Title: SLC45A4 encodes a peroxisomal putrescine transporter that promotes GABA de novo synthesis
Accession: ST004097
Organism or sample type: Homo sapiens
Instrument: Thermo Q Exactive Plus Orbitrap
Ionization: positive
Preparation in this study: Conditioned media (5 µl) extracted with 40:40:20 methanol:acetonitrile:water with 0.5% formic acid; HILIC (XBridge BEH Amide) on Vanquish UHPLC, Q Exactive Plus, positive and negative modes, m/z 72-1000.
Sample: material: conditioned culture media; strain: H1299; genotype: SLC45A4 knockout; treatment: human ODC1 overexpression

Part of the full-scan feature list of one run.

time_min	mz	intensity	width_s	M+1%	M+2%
2.08	146.081	5.4e4	9	-	-
2.08	158.013	5.2e4	66	-	-
2.08	250.058	4.5e4	50	-	-
2.08	205.048	9.7e4	53	-	-
2.09	139.018	4.8e4	61	-	-
2.09	225.072	9.5e4	69	-	-
2.10	219.110	8.8e4	61	-	-
2.13	146.019	5.0e4	61	-	-
2.13	478.859	4.7e4	4	-	-
2.13	228.196	4.4e4	11	-	-
2.14	200.034	1.4e5	62	-	-
2.16	166.052	1.1e5	70	-	-
2.16	180.979	7.1e4	60	-	-
2.16	223.058	4.8e4	67	-	-
2.17	205.994	4.7e4	59	-	-
2.17	166.055	5.1e4	61	-	-
2.17	124.024	4.5e4	60	-	-
2.18	610.932	1.3e5	2	-	-
2.18	593.905	6.9e4	5	-	-
2.18	253.045	6.5e4	65	-	-
2.18	595.912	5.0e4	13	-	-
2.19	262.982	5.3e4	56	-	-
2.19	115.123	1.2e5	19	-	-
2.19	184.057	6.2e4	60	-	-
2.20	127.123	6.0e4	75	-	-
2.20	201.017	4.8e4	36	-	-
2.21	119.086	4.3e4	18	-	-
2.22	584.859	1.6e5	10	-	-
2.22	577.913	4.4e4	4	-	-
2.23	606.872	1.7e5	10	42	-
2.23	518.819	8.9e4	9	-	-
2.23	540.833	1.1e5	9	49	-
2.23	496.806	8.5e4	6	-	-
2.24	672.409	1.7e5	15	33	-
2.24	650.396	2.2e5	14	26	-
2.24	518.318	1.8e5	10	20	-
2.24	628.885	1.7e5	13	42	-
2.24	452.278	5.5e4	7	-	-
2.24	738.950	5.3e4	12	-	-
2.24	210.019	4.7e4	59	-	-
